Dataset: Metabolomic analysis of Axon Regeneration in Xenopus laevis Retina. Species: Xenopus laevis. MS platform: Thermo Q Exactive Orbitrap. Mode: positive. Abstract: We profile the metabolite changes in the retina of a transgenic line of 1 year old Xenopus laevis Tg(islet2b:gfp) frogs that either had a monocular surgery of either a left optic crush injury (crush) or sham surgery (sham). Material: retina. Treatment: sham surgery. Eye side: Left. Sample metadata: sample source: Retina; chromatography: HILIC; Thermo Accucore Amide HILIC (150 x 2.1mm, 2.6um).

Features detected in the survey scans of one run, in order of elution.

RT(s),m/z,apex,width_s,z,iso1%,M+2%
865,197.1644,1.8e5,6,-,-,-
865,428.3360,1.8e5,6,-,-,-
865,358.3458,1.8e5,6,-,-,-
865,481.2604,1.8e5,5,-,-,-
865,460.2750,1.7e5,5,-,-,-
865,228.2318,1.7e5,7,-,-,-
865,270.2420,1.7e5,7,-,-,-
865,109.0761,1.7e5,12,-,-,-
865,138.0911,1.7e5,5,-,-,-
865,243.1828,1.6e5,5,-,-,-
865,233.2007,1.6e5,9,-,-,-
865,245.1353,1.6e5,7,-,-,-
865,242.2109,1.6e5,5,-,-,-
865,184.1118,1.6e5,5,-,-,-
865,182.1285,1.6e5,6,-,-,-
865,316.3203,1.6e5,10,-,-,-
865,564.3573,1.5e5,12,-,-,-
865,183.1934,1.5e5,5,-,-,-
865,281.0788,1.5e5,6,-,-,-
865,129.1021,1.5e5,7,-,-,-
865,376.3563,1.5e5,12,-,-,-
865,557.1781,1.5e5,9,-,-,-
865,230.2109,1.5e5,12,-,-,-
865,259.1510,1.5e5,10,-,-,-
865,457.2761,1.5e5,7,-,-,-
865,571.1205,1.5e5,5,-,-,-
865,421.0469,1.5e5,8,-,-,-
865,417.2080,1.4e5,6,-,-,-
865,158.0962,1.4e5,7,-,-,-
865,840.5660,1.4e5,6,-,-,-
865,185.1589,1.4e5,12,-,-,-
865,355.2808,1.4e5,9,-,-,-
865,207.2062,1.4e5,5,-,-,-
865,194.1365,1.4e5,5,-,-,-
865,131.1622,1.4e5,10,-,-,-
865,441.1753,1.3e5,7,-,-,-
865,291.2157,1.3e5,6,-,-,-
865,135.0147,1.3e5,7,-,-,-
865,144.0805,1.3e5,7,-,-,-
865,525.2868,1.2e5,6,-,-,-
865,178.1587,1.2e5,13,-,-,-
865,214.1797,1.2e5,5,-,-,-
865,378.8991,1.2e5,6,-,-,-
865,272.1850,1.2e5,5,-,-,-
865,446.8864,1.1e5,6,-,-,-
865,204.1227,1.1e5,12,-,-,-
865,216.1953,1.1e5,9,-,-,-
865,225.1725,1.0e5,6,-,-,-
865,87.6990,1.0e5,3,-,-,-
865,131.1541,1.0e5,6,-,-,-
865,290.1658,1.0e5,7,-,-,-
865,380.1764,9.8e4,7,-,-,-
866,268.2111,4.8e5,6,-,-,-
866,178.1223,2.8e5,7,-,-,-
866,294.2784,2.7e5,7,-,-,-
866,157.1696,2.4e5,7,-,-,-
866,158.1173,2.4e5,7,-,-,-
866,299.1822,1.4e5,6,-,-,-
866,152.1067,1.4e5,6,-,-,-
869,255.1560,9.0e5,7,-,-,-
869,127.1229,8.9e5,4,-,-,-
869,205.1906,7.5e5,7,-,-,-
869,118.0863,7.5e5,4,-,-,-
869,391.1923,6.7e5,7,1,23,-
869,284.2060,6.6e5,7,-,-,-
869,233.0781,5.9e5,4,-,-,-
869,250.2007,5.7e5,4,-,-,-
869,150.1274,5.6e5,7,-,-,-
869,183.1619,5.2e5,7,-,-,-
869,158.1536,4.9e5,6,-,-,-
869,300.2009,4.9e5,7,-,-,-
869,173.0781,4.8e5,4,-,-,-
869,212.1487,4.7e5,7,-,-,-
869,136.1119,4.5e5,7,-,-,-
869,132.0030,4.4e5,7,-,-,-
869,120.0808,4.3e5,7,-,-,-
869,141.1020,4.1e5,7,-,-,-
869,278.2319,3.7e5,4,-,-,-
869,144.1381,3.6e5,6,-,-,-
869,577.4128,3.4e5,5,-,-,-
869,425.2861,3.3e5,7,-,-,-
869,186.1849,3.3e5,6,-,-,-
869,242.9249,3.2e5,6,-,-,-
869,169.1332,3.2e5,6,-,-,-
869,195.1223,3.1e5,7,-,-,-
869,444.3306,3.0e5,6,-,-,-
869,511.0843,3.0e5,7,-,-,-
869,174.1486,3.0e5,5,-,-,-
869,168.1128,2.9e5,7,-,-,-
869,158.9637,2.9e5,5,-,-,-
869,218.1076,2.7e5,6,-,-,-
869,354.1883,2.7e5,5,-,-,-
869,74.0956,2.6e5,8,-,-,-
869,329.1715,2.6e5,5,-,-,-
869,148.1329,2.6e5,6,-,-,-
869,301.0745,2.6e5,5,-,-,-
869,476.3054,2.6e5,7,-,-,-
869,403.1925,2.6e5,6,-,-,-
869,374.3408,2.6e5,7,-,-,-
869,356.3150,2.5e5,5,-,-,-
869,126.1106,2.5e5,6,-,-,-
869,541.2607,2.4e5,9,-,-,-
869,221.1855,2.4e5,6,-,-,-
869,277.0772,2.3e5,5,-,-,-
869,156.0418,2.3e5,6,-,-,-
869,265.0841,2.2e5,8,-,-,-
869,320.2941,2.1e5,5,-,-,-
869,183.1488,2.1e5,10,-,-,-
869,140.0679,2.1e5,5,-,-,-
869,188.1277,2.0e5,5,-,-,-
869,181.1695,1.9e5,6,-,-,-
869,90.9770,1.9e5,5,-,-,-
869,474.2906,1.9e5,8,-,-,-
869,91.0545,1.9e5,6,-,-,-
869,227.1248,1.8e5,6,-,-,-
869,313.2922,1.8e5,10,-,-,-
869,186.1485,1.7e5,7,-,-,-
869,137.1071,1.7e5,9,-,-,-
869,123.0916,1.7e5,8,-,-,-
869,133.0759,1.7e5,7,-,-,-
869,151.1226,1.6e5,7,-,-,-
869,156.1476,1.6e5,5,-,-,-
869,135.0915,1.6e5,6,-,-,-
869,329.1926,1.5e5,5,-,-,-
869,208.1328,1.5e5,9,-,-,-
869,173.1070,1.5e5,6,-,-,-
869,231.1198,1.4e5,8,-,-,-
869,604.4400,1.3e5,10,-,-,-
869,416.2843,1.2e5,5,-,-,-
869,146.1536,1.2e5,10,-,-,-
869,285.3273,1.2e5,9,-,-,-
869,736.5404,1.1e5,12,-,-,-
869,108.0576,1.1e5,10,-,-,-
869,364.3409,1.1e5,7,-,-,-
869,371.2395,1.0e5,6,-,-,-
873,116.1070,8.8e5,4,-,-,-
873,196.2055,8.7e5,4,-,-,-
873,553.3120,8.6e5,4,-,-,-
873,103.0949,8.2e5,4,-,-,-
873,296.2939,8.2e5,4,-,-,-
873,576.4089,7.9e5,4,-,-,-
873,153.1382,7.9e5,4,-,-,-
873,685.3903,7.8e5,4,-,-,-
873,342.3356,7.6e5,4,-,-,-
873,331.2080,7.5e5,4,-,-,-
873,87.0921,7.4e5,4,-,-,-
873,261.1301,7.2e5,4,-,-,-
873,620.4348,7.1e5,4,1,38,-
873,141.1382,7.0e5,4,-,-,-
873,305.1560,7.0e5,4,-,-,-
873,114.1278,6.5e5,4,-,-,-
873,193.1331,6.4e5,4,-,-,-
873,346.3094,6.3e5,4,-,-,-
873,240.1798,6.3e5,4,-,-,-
873,308.2422,6.3e5,4,-,-,-
873,532.3828,6.2e5,5,1,44,-
873,81.0452,6.1e5,5,-,-,-
873,182.1899,5.8e5,4,-,-,-
873,119.1179,5.6e5,4,-,-,-
873,509.2861,5.4e5,4,-,-,-
873,389.1764,5.3e5,4,-,-,-
873,127.1228,5.2e5,4,-,-,-
873,226.9508,5.2e5,4,-,-,-
873,414.3353,5.2e5,4,-,-,-
873,160.1328,5.2e5,4,-,-,-
873,106.0458,5.2e5,5,-,-,-
873,121.0162,4.8e5,4,-,-,-
873,664.4612,4.8e5,4,-,-,-
873,537.3384,4.8e5,4,1,30,-
873,371.0912,4.8e5,4,-,-,-
873,123.0790,4.8e5,4,-,-,-
873,368.3512,4.7e5,4,-,-,-
873,296.2423,4.6e5,4,-,-,-
873,337.1453,4.6e5,4,-,-,-
873,255.1559,4.5e5,4,-,-,-
873,365.1561,4.5e5,5,-,-,-
873,312.2886,4.5e5,4,-,-,-
873,493.3120,4.4e5,5,-,-,-
873,488.3566,4.1e5,4,-,-,-
873,215.1248,4.0e5,3,-,-,-
873,708.4874,4.0e5,4,-,-,-
873,81.9883,4.0e5,4,-,-,-
873,122.0963,3.8e5,4,-,-,-
873,270.2782,3.7e5,4,-,-,-
873,318.2781,3.6e5,4,-,-,-
873,391.1921,3.6e5,4,-,-,-
873,340.3200,3.6e5,4,1,16,-
873,581.3641,3.6e5,4,-,-,-
873,348.3250,3.4e5,5,-,-,-
873,752.5132,3.3e5,4,-,-,-
873,268.2109,3.3e5,4,-,-,-
873,321.1301,3.3e5,5,-,-,-
873,773.4424,3.3e5,5,-,-,-
873,183.1618,3.1e5,4,-,-,-
873,212.1487,3.1e5,4,-,-,-
873,300.2008,3.0e5,5,-,-,-
873,233.0779,3.0e5,4,-,-,-
873,280.2991,3.0e5,4,-,-,-
873,71.0735,2.9e5,6,-,-,-
873,344.2269,2.9e5,4,-,-,-
873,330.3144,2.9e5,4,-,-,-
873,669.4161,2.8e5,4,-,-,-
873,150.1274,2.8e5,4,-,-,-
873,254.2834,2.6e5,4,-,-,-
873,205.1905,2.5e5,4,-,-,-
873,251.1846,2.5e5,4,-,-,-
873,314.3042,2.3e5,4,-,-,-
873,115.1230,2.3e5,4,-,-,-
873,193.1808,2.2e5,5,-,-,-
873,136.1118,2.2e5,4,-,-,-
873,118.0862,2.2e5,4,-,-,-
873,90.0917,2.2e5,6,-,-,-
873,320.2938,1.9e5,4,-,-,-
873,120.0807,1.9e5,4,-,-,-
873,126.1276,1.8e5,4,-,-,-
873,437.2346,1.8e5,5,-,-,-
873,178.1222,1.6e5,5,-,-,-
873,158.9636,1.4e5,5,-,-,-
873,370.3668,1.2e5,5,-,-,-
873,157.1696,1.2e5,5,-,-,-
873,158.1172,1.2e5,5,-,-,-
873,114.0662,1.2e5,5,-,-,-
873,425.2859,1.1e5,4,-,-,-
873,214.2159,1.1e5,4,-,-,-
878,87.1001,3.3e5,4,-,-,-
878,597.3381,1.8e5,4,-,-,-
878,121.0161,1.7e5,3,-,-,-
878,553.3119,1.6e5,4,-,-,-
878,115.1229,1.5e5,4,-,-,-
878,95.0606,1.4e5,3,-,-,-
878,81.9882,1.1e5,3,-,-,-
878,305.3021,9.7e4,4,-,-,-
878,371.0911,9.1e4,4,-,-,-
882,87.1002,8.9e5,3,-,-,-
882,75.1003,7.5e5,3,-,-,-
882,87.0921,5.8e5,7,-,-,-
882,95.0607,4.5e5,3,-,-,-
882,121.0162,3.6e5,3,-,-,-
882,100.1123,3.3e5,3,-,-,-
882,115.1230,2.0e5,3,-,-,-
882,81.0452,2.0e5,3,-,-,-
882,108.0809,1.7e5,7,-,-,-
882,81.9883,1.7e5,3,-,-,-
882,123.0790,1.6e5,5,-,-,-
882,94.0654,1.5e5,3,-,-,-
882,101.1076,1.5e5,3,-,-,-
882,74.0718,1.1e5,3,-,-,-
883,541.2606,1.2e5,5,-,-,-
885,331.2081,9.0e5,4,1,23,-
885,119.1178,8.8e5,4,-,-,-
885,553.3121,8.7e5,4,1,38,-
885,261.1301,8.7e5,4,-,-,-
885,305.1562,8.4e5,4,-,-,-
885,337.1454,8.4e5,4,1,18,-
885,193.1331,8.3e5,4,-,-,-
885,389.1765,8.1e5,4,1,23,-
885,532.3828,8.0e5,4,1,26,-
885,576.4090,8.0e5,4,1,31,-
885,296.2423,7.8e5,4,1,20,-
885,620.4351,7.7e5,4,1,40,-
885,346.3094,7.6e5,4,-,-,-
885,160.1328,7.5e5,4,-,-,-
885,240.1799,7.5e5,4,-,-,-
885,308.2422,7.3e5,4,1,19,-
885,182.1899,7.2e5,4,1,12,-
885,342.3356,7.1e5,4,-,-,-
885,391.1922,7.0e5,4,1,24,-
885,79.9902,6.9e5,3,-,-,-
885,312.2887,6.7e5,4,1,16,-
885,255.1559,6.6e5,4,-,-,-
885,414.3354,6.2e5,4,1,28,-
885,664.4611,6.1e5,4,1,30,-
885,226.9508,5.9e5,4,-,-,-
885,127.1228,5.8e5,4,-,-,-
885,141.1019,5.7e5,4,-,-,-
885,685.3906,5.5e5,6,1,61,-
885,114.1278,5.5e5,4,-,-,-
885,371.0912,5.5e5,4,1,26,-
885,365.1561,5.4e5,4,-,-,-
885,488.3567,5.2e5,4,1,25,-
885,368.3512,4.9e5,4,-,-,-
885,493.3121,4.9e5,4,1,31,-
885,729.4166,4.8e5,4,1,49,-
885,409.1822,4.8e5,4,-,-,-
885,336.2733,4.8e5,4,1,16,-
885,300.2008,4.7e5,4,-,-,-
885,118.0862,4.6e5,4,-,-,-
885,205.1906,4.6e5,4,-,-,-
885,708.4876,4.5e5,4,1,41,-
885,340.3200,4.5e5,5,1,19,-
885,349.1823,4.5e5,5,-,-,-
885,509.2862,4.5e5,4,1,28,-
885,321.1300,4.5e5,4,-,-,-
885,122.0963,4.4e5,4,-,-,-
885,344.2268,4.4e5,4,-,-,-
885,251.1846,4.4e5,4,-,-,-
885,158.1536,4.3e5,4,-,-,-
885,169.1597,4.2e5,4,-,-,-
885,387.0860,4.2e5,5,-,-,-
885,388.2529,4.1e5,5,-,-,-
885,150.1274,4.1e5,5,-,-,-
885,453.2083,4.0e5,4,-,-,-
885,222.1694,4.0e5,4,-,-,-
885,318.2782,4.0e5,5,-,-,-
885,425.2860,4.0e5,4,1,18,-
885,233.0780,4.0e5,4,-,-,-
885,202.1796,3.9e5,4,-,-,-
885,348.3250,3.8e5,5,-,-,-
885,270.2783,3.7e5,5,-,-,-
885,280.2990,3.7e5,4,1,25,-
885,511.0841,3.7e5,5,-,-,-
885,581.3644,3.7e5,4,1,34,-
885,268.2110,3.7e5,5,-,-,-
885,432.2793,3.7e5,4,-,-,-
885,250.2006,3.6e5,4,-,-,-
885,330.3146,3.6e5,4,1,21,-
885,212.1487,3.6e5,4,-,-,-
885,495.0891,3.5e5,6,1,38,-
885,342.1008,3.5e5,5,-,-,-
885,289.1403,3.5e5,4,-,-,-
885,195.1222,3.5e5,5,-,-,-
885,314.3043,3.4e5,4,-,-,-
885,173.0781,3.4e5,4,-,-,-
885,328.2320,3.4e5,6,-,-,-
885,497.2345,3.3e5,5,-,-,-
885,537.3381,3.2e5,4,1,32,-
885,136.1118,3.2e5,5,-,-,-
885,625.3904,3.1e5,5,-,-,-
885,277.1041,3.1e5,4,-,-,-
885,405.0522,3.0e5,5,-,-,-
885,476.3054,3.0e5,6,-,-,-
885,188.1640,3.0e5,5,-,-,-
885,144.1380,2.9e5,6,-,-,-
885,773.4427,2.9e5,4,1,32,-
885,256.1747,2.9e5,4,-,-,-
885,196.1440,2.9e5,6,-,-,-
885,254.2835,2.7e5,4,-,-,-
885,168.1127,2.7e5,6,-,-,-
885,350.1657,2.6e5,6,-,-,-
885,302.2833,2.6e5,5,-,-,-
885,116.1434,2.6e5,4,-,-,-
885,128.1432,2.6e5,6,-,-,-
885,393.2083,2.6e5,5,-,-,-
885,228.2680,2.5e5,6,-,-,-
885,479.0944,2.5e5,4,-,-,-
885,318.2913,2.5e5,6,-,-,-
885,174.1485,2.5e5,6,-,-,-
885,752.5132,2.5e5,5,-,-,-
885,516.3879,2.5e5,8,-,-,-
885,129.1384,2.4e5,4,-,-,-
885,178.1222,2.4e5,5,-,-,-
885,444.3305,2.4e5,3,-,-,-
885,158.1172,2.3e5,4,-,-,-
885,169.1331,2.3e5,6,-,-,-
885,172.1691,2.3e5,5,-,-,-
885,669.4166,2.3e5,6,-,-,-
885,472.3620,2.3e5,4,-,-,-
885,375.1610,2.3e5,5,-,-,-
885,193.1808,2.3e5,5,-,-,-
885,242.9247,2.2e5,4,-,-,-
885,437.2345,2.2e5,5,-,-,-
885,368.4240,2.2e5,5,-,-,-
885,104.1052,2.1e5,5,-,-,-
885,186.1848,2.1e5,4,-,-,-
885,389.2497,2.1e5,5,-,-,-
885,202.1432,2.0e5,8,-,-,-
885,157.1696,2.0e5,6,-,-,-
885,112.0951,2.0e5,6,-,-,-
885,326.2528,2.0e5,4,-,-,-
885,465.2601,2.0e5,4,-,-,-
885,140.0679,1.9e5,4,-,-,-
885,270.3147,1.9e5,5,-,-,-
885,374.3405,1.9e5,5,-,-,-
885,277.0768,1.9e5,3,-,-,-
885,322.1343,1.9e5,5,-,-,-
885,126.1276,1.9e5,5,-,-,-
885,221.1854,1.9e5,4,-,-,-
885,294.9381,1.8e5,5,-,-,-
885,278.2319,1.8e5,4,-,-,-
885,124.0756,1.8e5,5,-,-,-
885,329.1715,1.8e5,5,-,-,-
885,117.1022,1.8e5,4,-,-,-
885,362.9252,1.8e5,5,-,-,-
885,156.0417,1.8e5,5,-,-,-
885,183.1618,1.8e5,5,-,-,-
885,272.2939,1.8e5,5,-,-,-
885,329.1925,1.8e5,6,-,-,-
885,130.1225,1.8e5,4,-,-,-
885,106.0653,1.8e5,6,-,-,-
885,169.1695,1.7e5,5,-,-,-
885,354.2839,1.7e5,3,-,-,-
885,449.2860,1.7e5,6,1,41,-
885,326.3773,1.6e5,5,-,-,-
885,294.2782,1.6e5,5,-,-,-
885,165.1382,1.5e5,3,-,-,-
885,320.2934,1.5e5,5,-,-,-
885,228.1952,1.5e5,4,-,-,-
885,310.2730,1.5e5,8,-,-,-
885,380.2126,1.5e5,8,-,-,-
885,407.0491,1.4e5,3,-,-,-
